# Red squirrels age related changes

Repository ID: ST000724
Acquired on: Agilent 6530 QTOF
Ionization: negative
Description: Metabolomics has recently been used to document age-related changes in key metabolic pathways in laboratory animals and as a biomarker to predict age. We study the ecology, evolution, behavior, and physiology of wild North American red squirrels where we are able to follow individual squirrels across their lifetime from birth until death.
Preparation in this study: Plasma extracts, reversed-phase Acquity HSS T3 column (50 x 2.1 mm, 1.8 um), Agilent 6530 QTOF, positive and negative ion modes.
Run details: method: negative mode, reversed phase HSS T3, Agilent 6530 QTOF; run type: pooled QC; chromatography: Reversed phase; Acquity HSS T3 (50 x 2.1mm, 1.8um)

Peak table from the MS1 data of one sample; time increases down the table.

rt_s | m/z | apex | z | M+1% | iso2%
39 | 226.815 | 1.6e3 | - | - | -
39 | 163.024 | 9.5e3 | - | - | -
39 | 957.967 | 5.0e3 | 1 | 23 | -
39 | 137.034 | 3.9e3 | - | - | -
39 | 88.041 | 3.4e3 | - | - | -
39 | 148.061 | 3.3e3 | - | - | -
39 | 75.010 | 2.7e3 | - | - | -
39 | 339.913 | 2.6e3 | - | - | -
40 | 88.988 | 7.3e3 | - | - | -
40 | 173.051 | 5.9e3 | - | - | -
40 | 161.009 | 7.3e3 | - | - | -
40 | 477.145 | 6.8e3 | - | - | -
40 | 308.099 | 3.9e3 | - | - | -
40 | 152.991 | 3.2e3 | - | - | -
40 | 257.058 | 2.6e3 | - | - | -
40 | 159.076 | 2.1e3 | - | - | -
41 | 243.061 | 9.0e3 | - | - | -
41 | 447.064 | 9.0e3 | 1 | 16 | -
41 | 173.093 | 8.8e3 | - | - | -
41 | 190.973 | 8.4e3 | - | - | -
41 | 291.082 | 7.0e3 | - | - | -
41 | 132.032 | 6.4e3 | - | - | -
41 | 160.842 | 6.0e3 | - | - | -
41 | 296.086 | 5.9e3 | - | - | -
41 | 180.073 | 5.5e3 | - | - | -
41 | 552.957 | 5.2e3 | - | - | -
41 | 345.997 | 5.1e3 | - | - | -
41 | 285.082 | 5.1e3 | - | - | -
41 | 293.060 | 4.8e3 | - | - | -
41 | 162.839 | 4.8e3 | - | - | -
41 | 550.962 | 4.3e3 | - | - | -
41 | 177.041 | 4.3e3 | - | - | -
41 | 541.135 | 4.3e3 | - | - | -
41 | 351.058 | 4.2e3 | - | - | -
41 | 403.955 | 4.2e3 | - | - | -
41 | 701.190 | 3.8e3 | - | - | -
41 | 439.047 | 3.7e3 | - | - | -
41 | 497.002 | 3.6e3 | - | - | -
41 | 169.010 | 3.4e3 | - | - | -
41 | 287.040 | 3.2e3 | - | - | -
41 | 189.086 | 3.2e3 | - | - | -
41 | 611.140 | 3.0e3 | - | - | -
41 | 387.116 | 2.9e3 | - | - | -
41 | 599.094 | 2.9e3 | - | - | -
41 | 554.958 | 2.7e3 | - | - | -
41 | 212.955 | 2.4e3 | - | - | -
41 | 332.067 | 2.4e3 | - | - | -
41 | 686.111 | 2.3e3 | - | - | -
41 | 201.991 | 2.3e3 | - | - | -
41 | 71.015 | 2.1e3 | - | - | -
41 | 527.004 | 2.1e3 | - | - | -
41 | 117.020 | 2.1e3 | - | - | -
41 | 759.149 | 2.0e3 | - | - | -
41 | 99.008 | 1.9e3 | - | - | -
41 | 703.187 | 1.8e3 | - | - | -
41 | 373.036 | 1.6e3 | - | - | -
41 | 164.976 | 1.6e3 | - | - | -
41 | 176.052 | 1.5e3 | - | - | -
41 | 220.935 | 1.3e3 | - | - | -
41 | 126.020 | 6.0e3 | - | - | -
41 | 533.170 | 5.3e3 | 1 | 28 | -
41 | 160.062 | 4.8e3 | - | - | -
41 | 401.956 | 4.6e3 | - | - | -
41 | 265.058 | 4.2e3 | - | - | -
41 | 162.978 | 4.1e3 | - | - | -
41 | 283.062 | 2.6e3 | - | - | -
41 | 461.914 | 2.5e3 | - | - | -
41 | 610.916 | 2.2e3 | - | - | -
41 | 127.038 | 2.0e3 | - | - | -
41 | 273.070 | 2.0e3 | - | - | -
41 | 193.816 | 1.9e3 | - | - | -
41 | 519.874 | 1.3e3 | - | - | -
42 | 146.078 | 7.0e3 | - | - | -
42 | 163.057 | 6.0e3 | - | - | -
42 | 201.802 | 3.8e3 | - | - | -
42 | 116.035 | 8.1e3 | - | - | -
42 | 140.996 | 6.8e3 | - | - | -
42 | 188.056 | 6.2e3 | - | - | -
42 | 116.070 | 4.2e3 | - | - | -
42 | 284.912 | 3.7e3 | - | - | -
42 | 260.983 | 3.6e3 | - | - | -
42 | 340.873 | 2.9e3 | - | - | -
42 | 142.993 | 2.2e3 | - | - | -
42 | 205.068 | 2.0e3 | - | - | -
42 | 344.995 | 1.8e3 | - | - | -
42 | 197.021 | 1.4e3 | - | - | -
42 | 338.107 | 1.3e3 | - | - | -
43 | 158.045 | 3.8e3 | - | - | -
43 | 170.994 | 3.3e3 | - | - | -
43 | 154.915 | 3.1e3 | - | - | -
43 | 57.035 | 2.5e3 | - | - | -
43 | 174.040 | 7.9e3 | - | - | -
43 | 330.917 | 7.2e3 | - | - | -
43 | 308.935 | 4.8e3 | - | - | -
43 | 388.875 | 4.4e3 | - | - | -
43 | 386.877 | 4.1e3 | - | - | -
43 | 460.947 | 3.1e3 | - | - | -
43 | 555.114 | 2.8e3 | - | - | -
43 | 464.071 | 2.0e3 | - | - | -
43 | 423.031 | 1.5e3 | - | - | -
44 | 638.975 | 1.9e3 | - | - | -
44 | 522.929 | 1.5e3 | - | - | -
44 | 855.027 | 9.3e3 | 1 | 25 | -
44 | 877.008 | 6.5e3 | 1 | 34 | -
44 | 506.951 | 5.1e3 | - | - | -
44 | 684.982 | 4.8e3 | - | - | -
44 | 898.991 | 2.4e3 | - | - | -
44 | 464.967 | 2.2e3 | - | - | -
44 | 564.912 | 1.9e3 | - | - | -
44 | 566.909 | 1.5e3 | - | - | -
44 | 353.861 | 1.5e3 | - | - | -
44 | 678.973 | 1.5e3 | - | - | -
44 | 358.037 | 1.5e3 | - | - | -
44 | 351.866 | 1.4e3 | - | - | -
45 | 546.962 | 8.5e3 | - | - | -
45 | 760.969 | 5.9e3 | - | - | -
45 | 347.023 | 5.7e3 | - | - | -
45 | 738.987 | 4.4e3 | - | - | -
45 | 213.002 | 3.9e3 | - | - | -
45 | 421.004 | 3.6e3 | - | - | -
45 | 782.951 | 3.2e3 | - | - | -
45 | 568.944 | 3.1e3 | - | - | -
45 | 442.985 | 2.9e3 | - | - | -
45 | 996.961 | 2.7e3 | - | - | -
45 | 982.990 | 2.6e3 | - | - | -
45 | 279.908 | 2.1e3 | - | - | -
45 | 590.926 | 1.9e3 | - | - | -
45 | 538.991 | 1.9e3 | - | - | -
45 | 315.885 | 1.9e3 | - | - | -
45 | 517.007 | 1.8e3 | - | - | -
45 | 558.007 | 1.6e3 | - | - | -
45 | 317.885 | 1.4e3 | - | - | -
45 | 560.974 | 1.4e3 | - | - | -
45 | 804.938 | 1.3e3 | - | - | -
45 | 430.919 | 2.9e3 | - | - | -
45 | 644.924 | 2.0e3 | - | - | -
45 | 666.912 | 1.8e3 | - | - | -
45 | 333.044 | 1.6e3 | - | - | -
45 | 505.091 | 1.4e3 | - | - | -
46 | 324.981 | 3.1e3 | - | - | -
46 | 354.933 | 3.0e3 | - | - | -
46 | 369.004 | 2.5e3 | - | - | -
46 | 390.906 | 2.1e3 | - | - | -
46 | 412.891 | 1.8e3 | - | - | -
46 | 382.941 | 1.7e3 | - | - | -
46 | 390.985 | 1.4e3 | - | - | -
46 | 195.047 | 1.6e3 | - | - | -
47 | 151.007 | 3.8e3 | - | - | -
47 | 260.023 | 3.4e3 | - | - | -
47 | 259.006 | 2.2e3 | - | - | -
47 | 204.985 | 1.9e3 | - | - | -
47 | 154.918 | 6.0e3 | - | - | -
47 | 234.860 | 2.0e3 | - | - | -
47 | 280.041 | 1.7e3 | - | - | -
47 | 176.900 | 1.5e3 | - | - | -
47 | 236.858 | 1.3e3 | - | - | -
48 | 164.947 | 5.2e3 | - | - | -
48 | 176.993 | 1.6e3 | - | - | -
48 | 206.003 | 1.6e3 | - | - | -
48 | 102.957 | 1.6e3 | - | - | -
48 | 143.034 | 1.4e3 | - | - | -
48 | 133.118 | 2.1e3 | - | - | -
48 | 205.839 | 1.3e3 | - | - | -
49 | 148.043 | 5.1e3 | - | - | -
49 | 166.017 | 4.2e3 | - | - | -
49 | 252.964 | 3.7e3 | - | - | -
49 | 134.016 | 3.0e3 | - | - | -
49 | 156.915 | 2.2e3 | - | - | -
49 | 212.954 | 2.0e3 | - | - | -
49 | 274.942 | 1.6e3 | - | - | -
50 | 171.009 | 2.5e3 | - | - | -
50 | 199.022 | 5.1e3 | - | - | -
50 | 213.888 | 4.3e3 | - | - | -
50 | 215.885 | 2.7e3 | - | - | -
50 | 255.990 | 1.9e3 | - | - | -
50 | 316.955 | 1.6e3 | - | - | -
51 | 258.998 | 7.3e3 | - | - | -
51 | 266.933 | 2.9e3 | - | - | -
51 | 288.917 | 2.2e3 | - | - | -
51 | 85.030 | 1.5e3 | - | - | -
51 | 371.010 | 2.3e3 | - | - | -
51 | 311.032 | 1.9e3 | - | - | -
51 | 326.985 | 1.6e3 | - | - | -
51 | 381.032 | 1.5e3 | - | - | -
52 | 146.044 | 6.8e3 | - | - | -
52 | 320.987 | 4.7e3 | - | - | -
52 | 303.033 | 4.4e3 | - | - | -
52 | 342.971 | 1.8e3 | - | - | -
52 | 256.044 | 1.6e3 | - | - | -
52 | 247.042 | 1.3e3 | - | - | -
52 | 193.026 | 2.1e3 | - | - | -
52 | 164.836 | 2.1e3 | - | - | -
53 | 186.044 | 7.9e3 | - | - | -
53 | 91.029 | 4.8e3 | - | - | -
53 | 425.067 | 1.7e3 | - | - | -
53 | 210.973 | 1.6e3 | - | - | -
53 | 221.013 | 1.5e3 | - | - | -
53 | 131.042 | 4.5e3 | - | - | -
53 | 444.995 | 2.7e3 | 1 | 19 | -
53 | 229.050 | 1.8e3 | - | - | -
53 | 134.865 | 1.5e3 | - | - | -
53 | 221.073 | 1.3e3 | - | - | -
54 | 113.022 | 2.7e3 | - | - | -
54 | 351.057 | 2.2e3 | - | - | -
54 | 305.942 | 2.1e3 | - | - | -
54 | 273.074 | 2.0e3 | - | - | -
54 | 298.012 | 1.9e3 | - | - | -
54 | 243.964 | 1.7e3 | - | - | -
54 | 337.016 | 1.5e3 | - | - | -
54 | 308.098 | 9.0e3 | - | - | -
54 | 185.994 | 7.5e3 | - | - | -
54 | 187.991 | 2.7e3 | - | - | -
54 | 166.011 | 2.2e3 | - | - | -
54 | 360.002 | 1.9e3 | - | - | -
54 | 130.041 | 1.9e3 | - | - | -
54 | 308.932 | 1.6e3 | - | - | -
55 | 247.986 | 7.8e3 | - | - | -
55 | 218.067 | 7.2e3 | - | - | -
55 | 257.074 | 6.6e3 | - | - | -
55 | 164.012 | 5.8e3 | - | - | -
55 | 352.061 | 2.9e3 | - | - | -
55 | 372.104 | 2.9e3 | - | - | -
55 | 342.044 | 1.8e3 | - | - | -
55 | 233.031 | 1.7e3 | - | - | -
55 | 264.072 | 1.4e3 | - | - | -
55 | 257.028 | 8.1e3 | - | - | -
55 | 264.967 | 5.8e3 | - | - | -
55 | 296.042 | 3.6e3 | - | - | -
55 | 285.062 | 2.6e3 | - | - | -
55 | 359.034 | 1.7e3 | - | - | -
55 | 204.971 | 1.5e3 | - | - | -
56 | 116.035 | 7.8e3 | 1 | 9 | -
56 | 224.969 | 6.3e3 | 1 | 9 | -
56 | 259.001 | 3.2e3 | - | - | -
56 | 244.062 | 1.6e3 | - | - | -
56 | 169.019 | 1.3e3 | - | - | -
57 | 281.045 | 5.4e3 | - | - | -
57 | 335.106 | 2.1e3 | - | - | -
57 | 341.030 | 2.0e3 | - | - | -
57 | 283.051 | 1.5e3 | - | - | -
57 | 137.034 | 2.6e3 | - | - | -
57 | 171.020 | 2.1e3 | - | - | -
58 | 175.025 | 9.0e3 | - | - | -
58 | 160.061 | 3.2e3 | - | - | -
58 | 292.082 | 2.7e3 | - | - | -
58 | 203.026 | 2.4e3 | - | - | -
58 | 177.040 | 2.0e3 | - | - | -
58 | 190.068 | 2.0e3 | - | - | -
58 | 241.047 | 1.5e3 | - | - | -
58 | 333.094 | 4.7e3 | 1 | 21 | -
58 | 163.060 | 3.4e3 | - | - | -
58 | 307.034 | 3.1e3 | - | - | -
58 | 231.957 | 2.3e3 | - | - | -
58 | 263.032 | 2.3e3 | - | - | -
58 | 152.027 | 1.9e3 | - | - | -
58 | 300.018 | 1.7e3 | - | - | -
58 | 232.975 | 1.6e3 | - | - | -
58 | 404.092 | 1.4e3 | - | - | -
59 | 174.040 | 7.4e3 | - | - | -
59 | 335.049 | 3.1e3 | - | - | -
59 | 159.030 | 2.5e3 | - | - | -
59 | 181.066 | 1.4e3 | - | - | -
59 | 188.054 | 7.4e3 | - | - | -
59 | 129.021 | 5.1e3 | - | - | -
60 | 189.041 | 9.2e3 | - | - | -
60 | 323.004 | 1.8e3 | - | - | -
60 | 286.970 | 2.9e3 | - | - | -
60 | 379.086 | 1.5e3 | - | - | -
61 | 147.026 | 9.7e3 | - | - | -
61 | 264.989 | 6.8e3 | 1 | 13 | -
61 | 357.104 | 2.8e3 | - | - | -
61 | 416.057 | 1.5e3 | 1 | 30 | -
61 | 319.003 | 1.4e3 | - | - | -
61 | 381.030 | 5.1e3 | 1 | 17 | -
61 | 359.050 | 5.0e3 | - | - | -
61 | 325.017 | 4.3e3 | - | - | -
61 | 227.015 | 1.8e3 | - | - | -
61 | 333.959 | 1.7e3 | - | - | -
62 | 71.014 | 2.3e3 | - | - | -
62 | 423.023 | 1.3e3 | - | - | -
62 | 192.146 | 1.9e3 | - | - | -
63 | 524.978 | 8.7e3 | 1 | 19 | 11
63 | 619.037 | 5.4e3 | 1 | 21 | -
63 | 430.920 | 4.3e3 | 1 | 10 | 17
63 | 546.960 | 2.8e3 | 1 | 18 | -
63 | 435.959 | 2.4e3 | - | - | -
63 | 641.021 | 2.3e3 | - | - | -
63 | 420.998 | 2.0e3 | - | - | -
63 | 290.987 | 2.0e3 | - | - | -
63 | 194.929 | 2.0e3 | - | - | -
63 | 644.929 | 2.0e3 | - | - | -
63 | 738.987 | 1.6e3 | - | - | -
63 | 760.970 | 1.6e3 | 1 | 24 | 26
63 | 332.951 | 6.1e3 | - | - | -
63 | 216.909 | 4.9e3 | - | - | -
63 | 250.976 | 3.7e3 | - | - | -
63 | 259.006 | 3.1e3 | - | - | -
63 | 448.993 | 2.6e3 | - | - | -
63 | 289.987 | 2.5e3 | - | - | -
63 | 290.984 | 1.7e3 | - | - | -
64 | 157.012 | 6.8e3 | - | - | -
64 | 270.963 | 3.8e3 | - | - | -
64 | 354.933 | 1.4e3 | - | - | -
65 | 213.002 | 2.7e3 | - | - | -
66 | 169.045 | 3.7e3 | - | - | -
66 | 247.044 | 1.6e3 | - | - | -
67 | 171.010 | 4.3e3 | - | - | -
67 | 118.942 | 3.5e3 | - | - | -
67 | 203.021 | 1.9e3 | - | - | -
67 | 254.980 | 1.7e3 | - | - | -
67 | 325.031 | 1.6e3 | - | - | -
68 | 248.986 | 3.6e3 | - | - | -
68 | 238.029 | 1.8e3 | - | - | -
68 | 137.039 | 1.9e3 | - | - | -
68 | 131.035 | 1.4e3 | - | - | -
69 | 164.947 | 4.8e3 | - | - | -
70 | 248.054 | 2.6e3 | - | - | -
70 | 229.032 | 2.0e3 | - | - | -
70 | 201.801 | 1.3e3 | - | - | -
71 | 195.810 | 9.3e3 | - | - | -
71 | 236.968 | 7.3e3 | - | - | -
71 | 174.978 | 3.5e3 | - | - | -
71 | 277.859 | 2.5e3 | - | - | -
71 | 258.950 | 1.3e3 | - | - | -
72 | 137.035 | 2.6e3 | - | - | -
72 | 279.857 | 2.4e3 | - | - | -
72 | 308.097 | 2.2e3 | - | - | -
72 | 215.886 | 2.1e3 | - | - | -
72 | 268.065 | 3.2e3 | - | - | -
73 | 247.984 | 6.9e3 | - | - | -
73 | 372.104 | 2.6e3 | - | - | -
73 | 164.012 | 2.3e3 | - | - | -
73 | 167.004 | 2.2e3 | - | - | -
73 | 257.075 | 2.2e3 | - | - | -
73 | 187.991 | 1.3e3 | - | - | -
73 | 129.029 | 6.2e3 | - | - | -
73 | 288.876 | 5.2e3 | 1 | 11 | 95
73 | 185.994 | 4.3e3 | - | - | -
73 | 196.022 | 4.0e3 | 1 | 13 | -
73 | 240.045 | 2.3e3 | - | - | -
73 | 292.872 | 1.4e3 | - | - | -
75 | 71.014 | 1.7e3 | - | - | -
75 | 174.013 | 1.6e3 | - | - | -
75 | 288.119 | 1.4e3 | - | - | -
76 | 255.821 | 2.3e3 | - | - | -
76 | 257.819 | 2.2e3 | - | - | -
76 | 292.078 | 1.5e3 | - | - | -
76 | 207.049 | 1.5e3 | - | - | -
76 | 169.046 | 1.4e3 | - | - | -
77 | 270.973 | 2.5e3 | - | - | -
77 | 193.017 | 1.3e3 | - | - | -
77 | 171.040 | 2.5e3 | - | - | -
78 | 160.061 | 3.1e3 | - | - | -
78 | 248.993 | 2.8e3 | - | - | -
78 | 125.021 | 2.8e3 | - | - | -
78 | 187.009 | 1.9e3 | - | - | -
78 | 202.050 | 1.7e3 | - | - | -
78 | 155.015 | 1.5e3 | - | - | -
78 | 395.094 | 1.4e3 | - | - | -
79 | 218.049 | 1.4e3 | - | - | -
80 | 188.056 | 7.1e3 | - | - | -
80 | 216.042 | 3.9e3 | - | - | -
80 | 174.976 | 3.7e3 | - | - | -
80 | 159.030 | 2.8e3 | - | - | -
80 | 216.091 | 1.4e3 | - | - | -
80 | 424.136 | 9.1e3 | 1 | 22 | -
80 | 205.035 | 8.5e3 | 1 | 13 | -
80 | 383.122 | 7.7e3 | 1 | 24 | -
80 | 73.030 | 7.4e3 | - | - | -
80 | 238.025 | 5.4e3 | 1 | 16 | 33
80 | 300.016 | 5.0e3 | 1 | 20 | -
80 | 285.061 | 2.9e3 | - | - | -
80 | 257.028 | 2.8e3 | - | - | -
80 | 360.128 | 2.1e3 | - | - | -
80 | 176.976 | 1.5e3 | - | - | -
80 | 140.986 | 1.3e3 | - | - | -
80 | 133.014 | 1.3e3 | - | - | -
81 | 248.053 | 9.1e3 | 1 | 15 | -
81 | 361.090 | 4.4e3 | - | - | -
81 | 175.022 | 3.2e3 | - | - | -
81 | 320.075 | 2.9e3 | - | - | -
81 | 385.102 | 2.6e3 | - | - | -
81 | 342.056 | 2.2e3 | - | - | -
81 | 407.083 | 1.9e3 | - | - | -
81 | 306.055 | 2.9e3 | - | - | -
81 | 282.043 | 2.6e3 | - | - | -
81 | 185.007 | 2.6e3 | - | - | -
81 | 470.131 | 1.6e3 | - | - | -
82 | 136.991 | 2.9e3 | - | - | -
82 | 267.218 | 1.7e3 | - | - | -
83 | 341.029 | 5.0e3 | - | - | -
83 | 333.094 | 2.8e3 | 1 | 28 | -
83 | 511.142 | 1.9e3 | - | - | -
83 | 311.048 | 1.5e3 | - | - | -
84 | 611.143 | 6.9e3 | 1 | 30 | 17
84 | 260.025 | 4.2e3 | - | - | -
84 | 633.126 | 2.0e3 | - | - | -
85 | 347.110 | 2.3e3 | 1 | 19 | -
86 | 131.043 | 1.5e3 | - | - | -
86 | 147.029 | 6.2e3 | - | - | -
